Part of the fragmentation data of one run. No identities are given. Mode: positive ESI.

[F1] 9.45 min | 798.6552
149.0228 6
184.0729 7
391.2830 28
489.3920 8
491.4073 22
493.4238 12
501.3924 5
517.4232 4
525.3928 8
571.4708 5
575.5012 25
599.5016 16
601.5183 4
771.6451 9
788.6067 15
788.6719 100
798.6556 60

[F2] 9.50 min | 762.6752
184.0729 27
369.3503 9
463.3758 19
465.3916 28
467.4072 21
489.3913 34
491.4072 7
495.4378 7
517.4224 10
545.4544 9
547.4692 5
549.4852 6
573.4848 11
575.4995 36
577.5156 14
601.5168 8
603.5325 11
687.5640 100
745.6310 8

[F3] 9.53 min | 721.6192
59.0631 6
439.3765 21
467.4072 11
495.4374 19
523.4691 8
551.4999 6
712.6403 42
717.5954 100
721.6212 32

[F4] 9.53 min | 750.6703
88.1129 13
439.3762 61
465.3904 28
467.4067 16
493.4214 33
495.4380 7
521.4534 100
549.4849 35
577.5156 11
738.6564 73
750.6660 66

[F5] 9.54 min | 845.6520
184.0724 4
517.4209 14
519.4368 16
521.4528 6
597.4817 13
599.4978 6
782.5659 4
793.6218 9
797.6603 9
814.6855 100
845.6574 46

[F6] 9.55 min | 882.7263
184.0730 11
517.4213 12
519.4390 12
521.4515 5
597.4896 10
599.4977 4
758.5633 7
782.5693 5
793.6252 8
797.6596 9
814.6874 91
845.6586 100
882.7256 64

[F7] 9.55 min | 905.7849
59.0620 6
184.0723 14
517.4219 7
519.4373 10
597.4852 8
599.5027 5
758.5600 5
782.5581 5
793.6296 9
796.6381 4
797.6597 9
814.6868 78
845.6582 90
870.7517 4
882.7253 100
905.7805 69

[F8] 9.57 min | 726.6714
88.1122 8
317.2074 10
369.3506 67
370.3531 5
439.3748 8
453.3906 24
467.4072 32
481.4222 28
492.4025 7
495.4363 7
509.4540 32
523.4645 6
537.4883 10
656.5889 11
685.5488 100
685.6266 5
697.5216 4
697.6195 30

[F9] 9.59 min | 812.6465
184.0721 18
197.0793 4
743.6097 100
744.6169 9
779.6105 14
779.6799 45

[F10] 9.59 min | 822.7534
102.1282 4
184.0722 15
743.6099 47
779.6144 9
779.6761 23
812.6066 100
822.7433 15

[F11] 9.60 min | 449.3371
59.0630 100
149.0225 30
167.0385 7
391.2812 11
436.3542 14
449.3318 6

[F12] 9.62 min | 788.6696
184.0725 19
467.4072 5
764.6732 5
769.6284 100
784.5790 37
788.6674 60

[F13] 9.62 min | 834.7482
88.1129 30
184.0726 14
467.4074 5
515.4075 3
521.4536 3
523.4690 8
547.4674 4
549.4847 10
575.4995 19
577.5164 19
603.5287 11
625.5092 3
769.6260 68
784.5812 24
788.6152 34
788.6671 47
808.5799 47
808.6466 13
808.7302 28
817.6963 3
834.7449 100

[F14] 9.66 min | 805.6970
59.0632 6
184.0728 40
758.5651 100
805.6940 21

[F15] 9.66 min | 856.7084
184.0728 7
519.4382 16
521.4534 9
543.4391 9
545.4529 7
599.4995 5
623.4988 5
758.5624 17
805.6903 6
823.6774 9
840.7036 100
856.7132 45

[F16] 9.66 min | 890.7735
184.0723 3
519.4368 4
521.4551 3
543.4389 2
545.4532 5
547.4683 1
569.4520 3
571.4655 3
573.4860 2
575.4997 5
577.5161 10
589.4833 1
591.4956 18
593.5129 3
595.4661 2
597.4833 2
599.5009 2
603.5311 6
617.5107 15
623.5009 2
758.5687 5
805.6948 2
823.6782 3
840.7032 34
855.7408 2
856.7117 31
873.7457 10
890.7651 100

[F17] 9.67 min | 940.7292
595.4677 7
597.4847 9
599.4969 13
601.5152 11
603.5323 12
605.5450 10
617.5085 16
618.5134 5
619.5245 14
621.4824 11
623.4980 4
883.7621 35
890.7640 5
899.7159 6
905.7607 6
910.7432 8
916.7301 80
918.7769 100
923.7584 5
940.7358 67

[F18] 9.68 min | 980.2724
239.0940 2
291.2303 1
299.0609 4
355.0686 5
359.0283 2
415.0334 1
429.0872 8
503.1044 7
595.4711 1
597.4841 1
599.4989 2
601.5137 1
603.5306 2
605.5440 1
617.5095 1
619.5211 2
621.4832 2
655.4936 1
883.7631 4
905.7524 1
910.7567 1
916.7333 12
918.7489 4
918.7959 7
923.7554 1
940.7336 13
963.7233 12
980.2727 100

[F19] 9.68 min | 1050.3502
299.0608 9
355.0689 8
359.0266 5
429.0869 15
503.1046 10
916.7372 4
918.7445 5
918.8032 4
940.7318 7
963.7220 20
980.2728 100
1050.3578 5

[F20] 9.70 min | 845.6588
184.0725 6
573.4844 4
758.5643 5
790.6871 12
795.6420 100
828.6962 30
831.7090 65

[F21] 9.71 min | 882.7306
184.0720 6
849.6923 5
860.7316 4
866.7151 50
871.6714 100
874.6868 18
874.7698 15
882.7249 44

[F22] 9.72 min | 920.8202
184.0733 7
601.5160 10
603.5316 25
605.5413 6
849.6931 6
866.7159 41
871.6731 100
874.6885 21
874.7718 13
882.7245 70
885.7838 12
903.7955 6

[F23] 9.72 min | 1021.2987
59.0628 6
575.4993 4
601.5126 11
603.5308 31
605.5486 11
866.7122 24
871.6754 59
874.6946 11
874.7667 8
882.7227 47
885.7808 15
920.7619 100
1021.2998 35

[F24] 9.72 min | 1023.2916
59.0626 9
184.0735 4
547.4628 5
601.5111 14
603.5349 38
605.5457 9
865.6703 6
866.7148 28
866.7520 9
871.6789 81
874.6903 16
874.7593 11
874.7993 5
882.7278 49
885.7844 18
903.8084 4
920.7597 100
920.8187 30
921.6909 5
1021.3007 67
1021.7235 6
1021.7703 6
1023.3038 72

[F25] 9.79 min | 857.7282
59.0629 8
184.0726 6
545.4539 6
547.4692 6
557.4547 3
559.4680 4
571.4700 2
597.4837 8
599.4978 7
825.6888 3
837.6918 4
842.7166 12
854.7154 59
857.7239 100

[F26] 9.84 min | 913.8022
88.1132 6
571.4693 41
573.4847 40
597.4831 30
599.4993 13
600.5040 5
601.5157 47
602.5189 100
603.5303 10
604.5349 20
614.4860 5
851.7092 21
868.7325 56
883.7413 68
896.7375 35

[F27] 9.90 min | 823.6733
519.4380 13
521.4535 22
545.4542 4
547.4691 11
573.4848 9
575.4990 4
601.5160 14
801.6889 1
818.7177 5
823.6722 100

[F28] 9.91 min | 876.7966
102.1281 12
823.6732 100
833.7276 39
876.7927 21

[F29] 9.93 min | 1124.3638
922.7772 7
1055.2899 100
1095.3145 32
1124.3628 12

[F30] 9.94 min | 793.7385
467.4076 7
481.4227 30
492.4105 7
493.4231 35
494.4275 60
495.4389 79
496.4428 100
509.4537 20
519.4387 47
520.4426 97
521.4543 20
522.4579 41
523.4696 8
524.4719 6
537.4845 18
547.4703 26
548.4733 65
549.4861 8
550.4886 21
575.5001 32
576.5047 98
577.5145 8
578.5192 21
603.5320 5
604.5352 22
754.6881 74
776.6763 9
791.1631 6

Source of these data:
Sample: run type: pooled QC
Study: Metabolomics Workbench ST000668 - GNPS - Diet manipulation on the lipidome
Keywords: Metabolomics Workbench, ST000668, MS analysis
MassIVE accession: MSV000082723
